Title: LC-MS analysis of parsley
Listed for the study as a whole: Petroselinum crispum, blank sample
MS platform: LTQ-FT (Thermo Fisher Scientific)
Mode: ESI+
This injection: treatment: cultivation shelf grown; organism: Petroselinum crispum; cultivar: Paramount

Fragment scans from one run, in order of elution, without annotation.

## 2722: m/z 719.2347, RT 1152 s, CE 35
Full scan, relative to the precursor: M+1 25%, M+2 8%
M/Z, height
703.2342, 54
587.3102, 55
559.2601, 37
558.1951, 32
549.7817, 48
523.9790, 25
495.3497, 54
427.2430, 20
417.1248, 37
365.0416, 39
358.2780, 100

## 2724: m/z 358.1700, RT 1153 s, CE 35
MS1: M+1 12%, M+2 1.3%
M/Z, height
342.7731, 81
324.9401, 100
323.9574, 10
306.8013, 8
297.0233, 12
296.1348, 7
294.8430, 4
294.1684, 13
289.0844, 13
288.3379, 5
276.6965, 7
258.8139, 6
198.0134, 5
180.0736, 4
162.9599, 4
127.0621, 4

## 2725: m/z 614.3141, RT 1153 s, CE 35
M/Z, height
596.1783, 55
566.7881, 18
552.0239, 86
483.0883, 54
480.1338, 49
440.0045, 75
438.2843, 92
436.3322, 16
432.2268, 100
406.1528, 12
395.0062, 47
364.1369, 9
360.1632, 21
270.8462, 28

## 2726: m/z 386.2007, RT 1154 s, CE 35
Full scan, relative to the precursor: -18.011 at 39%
M/Z, height
368.1368, 100
366.1573, 10
340.1419, 24
338.7319, 8
329.9378, 7
326.8464, 11
325.1231, 6
319.8976, 4
310.1529, 9
305.3047, 6
302.9395, 6
295.8393, 10
283.1922, 6
281.7955, 65
276.8290, 23
273.9905, 9
258.8053, 23
257.9606, 17
254.1897, 18
245.8087, 15
240.9488, 9
223.1194, 7
218.9262, 8
213.1419, 5
209.0340, 12
178.1063, 6
164.8156, 5
130.0099, 9
115.1043, 14

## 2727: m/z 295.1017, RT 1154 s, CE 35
M/Z, height
277.0283, 71
272.1779, 10
267.1542, 15
259.0659, 59
250.8320, 5
249.0945, 32
240.9600, 15
235.1103, 7
232.9712, 5
228.1735, 100
222.9797, 6
220.9950, 5
220.0067, 5
216.9496, 4
213.9555, 72
206.1634, 7
205.2292, 47
194.8806, 6
191.1910, 6
174.9954, 6
169.0560, 8
163.0016, 11
160.9017, 9
145.0427, 23
132.9806, 18
115.0091, 56
97.0011, 30

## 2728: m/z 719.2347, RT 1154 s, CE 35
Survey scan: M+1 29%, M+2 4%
M/Z, height
652.2745, 25
634.0424, 93
623.2442, 59
572.8942, 100
563.0882, 35
559.6060, 46
551.0270, 16
504.6912, 50
498.9089, 39
478.9604, 13
416.8414, 55
358.2689, 34

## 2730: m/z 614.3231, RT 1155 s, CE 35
M/Z, height
597.4710, 10
578.1747, 6
568.2800, 19
554.8923, 18
533.2297, 12
522.0444, 13
488.2507, 10
479.6613, 23
444.3716, 43
438.0330, 100
435.1708, 17
431.8814, 23
420.4503, 11
322.0802, 8
313.9923, 17
299.1464, 12
256.2654, 7

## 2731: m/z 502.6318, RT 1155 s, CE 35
M/Z, height
485.2836, 9
484.1163, 23
482.0527, 15
479.7397, 42
457.0556, 56
438.4944, 19
436.1467, 36
434.7545, 30
427.3374, 19
413.3312, 25
406.1761, 9
405.3031, 8
398.1128, 43
368.9409, 25
368.0544, 49
366.9100, 38
360.2549, 11
356.9657, 22
338.9843, 13
332.3788, 7
322.0606, 12
309.3016, 29
294.2016, 100
293.0676, 90
189.0121, 20
145.0615, 47

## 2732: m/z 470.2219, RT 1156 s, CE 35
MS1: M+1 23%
M/Z, height
426.2079, 39
425.2491, 11
406.1697, 5
395.1255, 18
380.1414, 6
370.1865, 5
368.2372, 100
361.1752, 7
324.0305, 11
323.0459, 5
302.2043, 6
264.0571, 14

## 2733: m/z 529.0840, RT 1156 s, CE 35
M/Z, height
397.0353, 100
395.2446, 6
369.0206, 9
361.2670, 9
360.2361, 8
336.6835, 8
323.1720, 5
309.0030, 5
306.9214, 9
276.8978, 10

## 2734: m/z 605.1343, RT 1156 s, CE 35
M/Z, height
586.4033, 5
473.1597, 4
471.1312, 5
397.0784, 100

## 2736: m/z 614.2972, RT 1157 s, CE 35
M/Z, height
596.1887, 35
594.2532, 100
570.3293, 49
565.0691, 50
550.0656, 22
505.9833, 43
499.8947, 16
482.8344, 16
468.3003, 56
452.0060, 46
450.8073, 40
437.6509, 92
435.9659, 28
406.1777, 55
298.0424, 53

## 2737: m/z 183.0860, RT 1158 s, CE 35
M/Z, height
166.0428, 24
164.9749, 100
146.9709, 52
141.9564, 37
141.1160, 10
137.0515, 8
129.0235, 9
111.0303, 4

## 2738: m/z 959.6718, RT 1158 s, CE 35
M/Z, height
773.0652, 43
573.5737, 100

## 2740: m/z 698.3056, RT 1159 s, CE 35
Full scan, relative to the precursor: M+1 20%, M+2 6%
M/Z, height
681.1603, 79
678.8392, 13
578.7205, 91
566.9655, 67
565.5933, 100
564.9438, 24
524.8704, 20
517.1030, 22
492.9995, 70
447.1874, 13
359.2717, 22

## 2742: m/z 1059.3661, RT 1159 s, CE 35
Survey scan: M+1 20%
M/Z, height
770.7887, 100

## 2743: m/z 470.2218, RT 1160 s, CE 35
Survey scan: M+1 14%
M/Z, height
453.0869, 4
425.0421, 100
407.1506, 6
379.0591, 10
367.1671, 13
323.1032, 16
289.1682, 4
276.9491, 6
262.9564, 5

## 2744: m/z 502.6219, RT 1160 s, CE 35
M/Z, height
485.2520, 33
483.8112, 42
456.5525, 6
428.3657, 22
403.9482, 79
400.3185, 8
398.8068, 17
398.0753, 100
396.8707, 19
394.2029, 6
388.6686, 48
373.1078, 17
370.2233, 21
369.0926, 6
368.1507, 17
367.0612, 7
366.2392, 5
332.2337, 99
328.0630, 12
316.8358, 22
314.3499, 5
295.6758, 10
294.1529, 45
293.2305, 27
285.9706, 12
277.2387, 6
245.1224, 24
162.0836, 5

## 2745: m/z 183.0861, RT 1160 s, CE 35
M/Z, height
166.0636, 21
164.9736, 100
147.0263, 54
141.8974, 40
141.1493, 10
137.0097, 8
128.9944, 9
111.0053, 4

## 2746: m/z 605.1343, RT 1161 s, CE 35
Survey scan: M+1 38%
M/Z, height
397.1424, 100

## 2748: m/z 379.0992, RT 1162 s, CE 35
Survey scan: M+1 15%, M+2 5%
M/Z, height
361.9467, 13
361.1236, 100
360.4195, 37
350.8465, 30
347.1885, 38
335.3475, 9
333.1249, 48
322.6848, 30
318.9005, 28
314.9841, 21
313.3751, 36
301.0574, 37
290.8437, 20
281.0259, 39
276.8918, 23
261.1397, 15
248.7460, 36
247.2889, 45
235.1851, 8
230.9184, 15
227.2595, 13
210.0252, 21
144.8929, 13
136.8493, 58

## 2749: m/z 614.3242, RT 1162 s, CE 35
M/Z, height
567.8813, 100
552.2870, 9
547.9158, 92
482.2796, 27
479.9941, 17
461.2153, 59
443.3885, 42
438.1591, 41
436.3619, 24
434.2469, 24
419.8715, 22
413.4835, 14
405.9716, 27
258.7635, 12

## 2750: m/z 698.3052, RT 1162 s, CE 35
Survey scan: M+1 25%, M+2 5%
M/Z, height
639.2819, 52
610.0797, 11
608.4658, 11
602.0139, 10
593.7975, 16
537.9303, 29
535.2332, 22
530.4400, 50
508.3192, 20
455.3831, 32
449.2936, 38
445.2074, 16
384.0918, 9
360.0906, 100

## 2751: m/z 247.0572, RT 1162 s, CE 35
M/Z, height
232.1327, 25
228.9379, 100
219.0736, 13
211.0839, 6
205.7982, 4
204.9720, 8
200.9333, 42
187.0300, 10
183.0982, 6
159.0097, 8
156.0168, 6
118.9956, 5

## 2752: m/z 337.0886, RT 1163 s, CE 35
M/Z, height
321.3728, 7
319.2779, 42
318.6716, 82
309.3167, 25
307.0599, 5
305.1287, 6
295.8520, 27
293.1558, 37
291.2105, 36
281.1394, 29
279.1814, 5
276.7976, 22
273.2115, 5
267.0848, 7
265.0389, 28
262.9950, 13
255.1375, 8
248.8560, 5
246.9720, 18
229.0556, 6
228.1585, 8
222.1088, 7
217.0248, 12
210.0724, 18
203.1705, 16
201.1125, 7
191.2189, 9
188.9293, 36
186.9917, 7
175.0755, 100
173.1500, 6
154.1634, 13
143.9722, 7
137.1671, 5
125.0168, 6
110.1518, 8

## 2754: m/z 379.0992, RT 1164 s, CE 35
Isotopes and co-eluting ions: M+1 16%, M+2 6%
M/Z, height
361.1629, 34
360.0526, 11
359.0837, 8
350.2368, 12
342.9626, 4
334.3853, 20
333.2931, 21
331.0129, 22
318.9028, 11
317.0936, 6
306.9395, 37
288.2230, 24
277.3298, 9
257.2218, 6
247.0000, 100
231.0902, 25
217.0107, 22
187.8038, 8
181.0380, 38

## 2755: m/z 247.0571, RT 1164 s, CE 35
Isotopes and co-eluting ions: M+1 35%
M/Z, height
232.0860, 30
229.1380, 100
219.1756, 12
205.9459, 9
205.0105, 7
200.9436, 40
191.0465, 7
175.1891, 8
158.9915, 11
126.9727, 4
85.9926, 5

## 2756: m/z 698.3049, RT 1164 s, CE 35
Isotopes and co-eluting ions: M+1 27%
M/Z, height
683.4886, 12
653.9792, 37
535.3307, 38
530.2407, 100
360.2960, 44

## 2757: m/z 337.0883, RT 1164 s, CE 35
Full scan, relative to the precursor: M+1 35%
M/Z, height
323.2955, 6
319.1571, 76
318.2604, 21
310.2557, 5
309.2006, 15
307.1819, 7
301.2686, 16
293.0730, 26
291.0298, 42
290.1917, 8
279.0682, 8
278.2331, 5
277.0101, 12
275.0828, 9
272.1006, 7
270.8467, 12
263.0355, 14
251.9556, 5
246.9452, 18
246.1867, 9
239.1899, 6
230.8728, 14
229.1881, 5
219.0687, 10
201.1345, 5
186.9818, 4
175.1307, 100
174.2222, 7
171.0164, 7
156.8916, 7
119.0093, 5

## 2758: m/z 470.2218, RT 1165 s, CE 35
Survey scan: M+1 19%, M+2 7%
M/Z, height
426.2226, 44
425.1723, 18
395.1209, 11
380.1671, 5
379.1441, 8
368.6766, 11
368.0112, 100
360.0692, 8
339.1071, 4
323.2843, 7
301.7189, 12
294.7514, 5
277.9596, 5
277.0239, 5
264.1621, 37

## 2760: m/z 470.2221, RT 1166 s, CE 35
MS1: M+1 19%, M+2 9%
M/Z, height
453.0776, 9
425.1797, 100
423.9654, 6
407.1038, 5
379.1427, 10
367.3412, 4
343.6952, 5
337.1900, 5
323.0627, 26
277.0189, 4

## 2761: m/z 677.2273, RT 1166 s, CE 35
M/Z, height
658.9081, 100
641.0858, 86
631.0812, 72
545.4046, 35
504.3682, 41
495.1566, 75
493.5269, 78
441.3557, 37

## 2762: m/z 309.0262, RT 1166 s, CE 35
M/Z, height
291.1750, 21
280.8532, 7
263.0134, 100
244.9212, 11
233.0517, 5
231.0247, 5
228.0797, 7
220.9901, 37
216.8665, 10
203.0060, 39
199.0046, 8
188.1898, 10
179.1021, 13
169.9975, 7

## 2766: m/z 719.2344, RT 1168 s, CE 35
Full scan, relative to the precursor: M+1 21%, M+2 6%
M/Z, height
701.5998, 7
690.6201, 9
586.3140, 27
558.4532, 100
556.8359, 18
554.2787, 15
539.6400, 40
380.0131, 25

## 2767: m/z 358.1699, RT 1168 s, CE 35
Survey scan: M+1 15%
M/Z, height
341.9593, 53
341.1988, 46
340.3339, 28
295.9465, 100
294.9415, 44
259.7967, 35
258.8318, 13
209.8677, 8
208.7807, 5
114.9623, 12

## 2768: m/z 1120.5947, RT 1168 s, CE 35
M/Z, height
990.6609, 100
878.4657, 46

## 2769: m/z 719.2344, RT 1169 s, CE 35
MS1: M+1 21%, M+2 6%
M/Z, height
702.5711, 60
685.7147, 85
636.5818, 56
630.5019, 67
617.5656, 40
606.3556, 14
587.1894, 42
565.7067, 40
381.2185, 100
359.2541, 78

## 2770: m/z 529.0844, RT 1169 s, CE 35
M/Z, height
395.1623, 100

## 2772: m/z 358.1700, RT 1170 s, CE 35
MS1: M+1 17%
M/Z, height
340.8575, 49
340.0704, 13
295.0476, 100
294.3645, 15
293.7236, 7
258.8834, 36
258.0427, 7
208.8246, 13
115.0056, 7

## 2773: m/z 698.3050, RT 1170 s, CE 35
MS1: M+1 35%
M/Z, height
679.8298, 22
662.0942, 21
605.9666, 43
520.1923, 63
518.1412, 71
490.1702, 17
402.0258, 32
372.0092, 100
